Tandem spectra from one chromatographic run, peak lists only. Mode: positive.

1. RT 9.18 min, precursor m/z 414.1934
#1 (279.195,17)
#2 (243.029,21)
#3 (228.159,100)
#4 (200.163,18)
#5 (188.005,17)
#6 (186.008,31)
#7 (182.153,15)
#8 (153.126,19)
#9 (141.999,17)
#10 (140.002,34)

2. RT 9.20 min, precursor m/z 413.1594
#1 (279.194,21)
#2 (243.029,24)
#3 (228.159,100)
#4 (210.148,14)
#5 (200.164,18)
#6 (186.007,46)
#7 (182.154,16)
#8 (153.127,19)
#9 (141.999,14)
#10 (140.002,38)

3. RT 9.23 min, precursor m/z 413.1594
#1 (279.195,14)
#2 (243.030,23)
#3 (228.158,100)
#4 (210.148,15)
#5 (200.164,19)
#6 (188.004,13)
#7 (186.007,39)
#8 (182.153,17)
#9 (153.127,19)
#10 (140.002,41)

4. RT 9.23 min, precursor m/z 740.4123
#1 (740.411,100)
#2 (666.403,7)
#3 (665.399,36)
#4 (664.396,78)
#5 (528.344,4)
#6 (449.248,4)
#7 (448.245,15)

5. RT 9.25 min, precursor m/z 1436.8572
#1 (1436.857,21)
#2 (719.434,46)
#3 (718.430,100)
#4 (687.407,14)
#5 (686.404,31)
#6 (642.414,20)
#7 (424.255,15)
#8 (423.252,51)
#9 (405.241,24)
#10 (379.262,14)

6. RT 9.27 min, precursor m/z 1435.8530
#1 (1435.857,20)
#2 (719.435,44)
#3 (718.432,100)
#4 (687.409,13)
#5 (686.406,32)
#6 (642.416,21)
#7 (424.256,15)
#8 (423.253,54)
#9 (405.242,25)
#10 (379.263,14)

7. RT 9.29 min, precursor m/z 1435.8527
#1 (1435.858,19)
#2 (719.436,44)
#3 (718.433,100)
#4 (687.409,13)
#5 (686.406,30)
#6 (642.416,21)
#7 (424.257,13)
#8 (423.253,50)
#9 (405.242,22)
#10 (379.263,13)

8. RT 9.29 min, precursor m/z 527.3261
#1 (273.168,10)
#2 (272.164,58)
#3 (257.173,17)
#4 (256.169,100)

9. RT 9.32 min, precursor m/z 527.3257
#1 (273.167,10)
#2 (272.164,58)
#3 (257.172,17)
#4 (256.169,100)

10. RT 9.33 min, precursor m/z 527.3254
#1 (273.167,10)
#2 (272.163,59)
#3 (257.172,17)
#4 (256.169,100)

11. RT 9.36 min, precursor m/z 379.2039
#1 (379.204,100)
#2 (360.068,19)
#3 (318.053,5)
#4 (317.050,21)
#5 (300.047,15)
#6 (273.056,11)
#7 (272.052,62)
#8 (268.086,5)
#9 (267.079,9)
#10 (261.060,8)

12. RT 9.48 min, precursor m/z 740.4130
#1 (740.412,100)
#2 (666.403,7)
#3 (665.400,31)
#4 (664.396,71)
#5 (528.344,3)
#6 (449.247,5)
#7 (448.245,21)
#8 (399.242,2)
#9 (398.242,5)
#10 (376.257,5)

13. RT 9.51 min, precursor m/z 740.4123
#1 (740.411,100)
#2 (666.402,7)
#3 (665.400,34)
#4 (664.396,78)
#5 (528.344,4)
#6 (449.250,4)
#7 (448.246,15)
#8 (399.243,4)
#9 (398.240,9)
#10 (364.099,6)

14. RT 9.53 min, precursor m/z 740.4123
#1 (740.413,100)
#2 (666.403,8)
#3 (665.401,33)
#4 (664.396,70)
#5 (661.890,5)
#6 (448.246,12)
#7 (398.241,10)
#8 (365.105,13)
#9 (364.100,56)
#10 (346.090,9)

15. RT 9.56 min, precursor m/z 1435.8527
#1 (1435.854,14)
#2 (719.433,44)
#3 (718.430,100)
#4 (686.405,13)
#5 (643.418,20)
#6 (642.415,46)
#7 (423.253,18)
#8 (379.262,29)
#9 (361.252,12)
#10 (95.085,11)

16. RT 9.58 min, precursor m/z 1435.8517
#1 (1435.854,14)
#2 (719.433,45)
#3 (718.430,100)
#4 (686.405,15)
#5 (643.418,20)
#6 (642.414,45)
#7 (423.252,19)
#8 (379.262,32)
#9 (361.252,13)
#10 (246.148,12)

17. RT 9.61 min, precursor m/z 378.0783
#1 (378.079,80)
#2 (376.259,36)
#3 (360.068,24)
#4 (318.053,7)
#5 (317.050,34)
#6 (300.047,25)
#7 (292.202,7)
#8 (273.056,20)
#9 (272.052,100)
#10 (261.060,10)

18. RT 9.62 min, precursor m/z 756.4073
#1 (756.407,100)
#2 (681.396,16)
#3 (680.391,40)
#4 (448.246,21)
#5 (398.242,22)
#6 (379.083,11)
#7 (378.081,21)
#8 (377.262,9)
#9 (376.258,14)
#10 (314.170,8)

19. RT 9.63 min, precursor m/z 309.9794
#1 (213.075,4)
#2 (185.078,9)
#3 (167.060,6)
#4 (139.038,4)
#5 (138.054,11)
#6 (121.047,7)
#7 (120.044,100)
#8 (110.957,7)
#9 (108.960,25)
#10 (92.048,11)

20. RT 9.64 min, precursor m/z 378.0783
#1 (378.079,89)
#2 (376.259,13)
#3 (360.068,24)
#4 (318.054,7)
#5 (317.050,35)
#6 (301.051,6)
#7 (300.047,25)
#8 (273.056,21)
#9 (272.052,100)
#10 (261.060,10)

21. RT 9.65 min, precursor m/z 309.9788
#1 (308.168,4)
#2 (291.969,5)
#3 (185.080,8)
#4 (138.054,13)
#5 (121.047,6)
#6 (120.044,100)
#7 (111.043,4)
#8 (110.957,6)
#9 (108.960,18)
#10 (92.049,8)

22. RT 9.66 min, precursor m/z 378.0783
#1 (378.079,87)
#2 (376.259,10)
#3 (360.068,25)
#4 (318.053,7)
#5 (317.050,34)
#6 (301.052,6)
#7 (300.047,24)
#8 (273.056,19)
#9 (272.052,100)
#10 (261.060,10)

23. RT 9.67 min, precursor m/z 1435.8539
#1 (1435.854,29)
#2 (719.434,44)
#3 (718.431,100)
#4 (423.253,38)
#5 (405.242,21)
#6 (379.263,12)
#7 (356.222,16)
#8 (290.175,19)
#9 (272.164,22)
#10 (95.085,14)

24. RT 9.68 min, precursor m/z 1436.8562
#1 (1436.861,21)
#2 (720.439,11)
#3 (719.436,44)
#4 (718.432,100)
#5 (686.407,12)
#6 (423.253,38)
#7 (405.242,20)
#8 (356.222,16)
#9 (290.175,16)
#10 (272.164,19)

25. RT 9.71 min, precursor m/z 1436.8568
#1 (1436.859,20)
#2 (720.438,11)
#3 (719.435,45)
#4 (718.431,100)
#5 (686.405,12)
#6 (423.253,36)
#7 (405.242,20)
#8 (356.221,15)
#9 (290.174,14)
#10 (272.164,16)

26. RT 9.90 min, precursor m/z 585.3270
#1 (585.328,100)
#2 (583.312,7)
#3 (567.318,8)
#4 (555.322,5)
#5 (549.310,4)
#6 (537.309,6)
#7 (292.147,9)
#8 (291.145,45)
#9 (203.103,3)
#10 (167.143,4)

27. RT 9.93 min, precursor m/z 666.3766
#1 (666.375,100)
#2 (664.293,6)
#3 (482.126,7)
#4 (449.248,6)
#5 (448.244,17)
#6 (169.097,5)
#7 (141.102,8)

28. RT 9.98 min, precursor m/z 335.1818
#1 (335.183,100)
#2 (319.064,13)
#3 (290.214,20)
#4 (154.050,13)
#5 (136.074,14)
#6 (122.060,19)
#7 (110.059,12)
#8 (108.044,54)
#9 (107.049,32)
#10 (84.043,10)

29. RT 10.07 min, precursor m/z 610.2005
#1 (610.199,67)
#2 (469.144,6)
#3 (468.146,28)
#4 (467.142,100)
#5 (187.108,4)

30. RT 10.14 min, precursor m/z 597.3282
#1 (597.328,100)
#2 (565.304,8)
#3 (536.294,5)
#4 (535.292,12)
#5 (509.275,3)
#6 (291.142,4)
#7 (287.186,3)
#8 (286.180,14)

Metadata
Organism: Burkholderia
Mass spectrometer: impact
Extract: ethyl acetate
Time: 48 h
Strain: Burkholderia thailandensis E264
Medium: LB
Dataset: Burkholderia trimethoprim LB
Keywords: Burkholderia, Trimethoprim
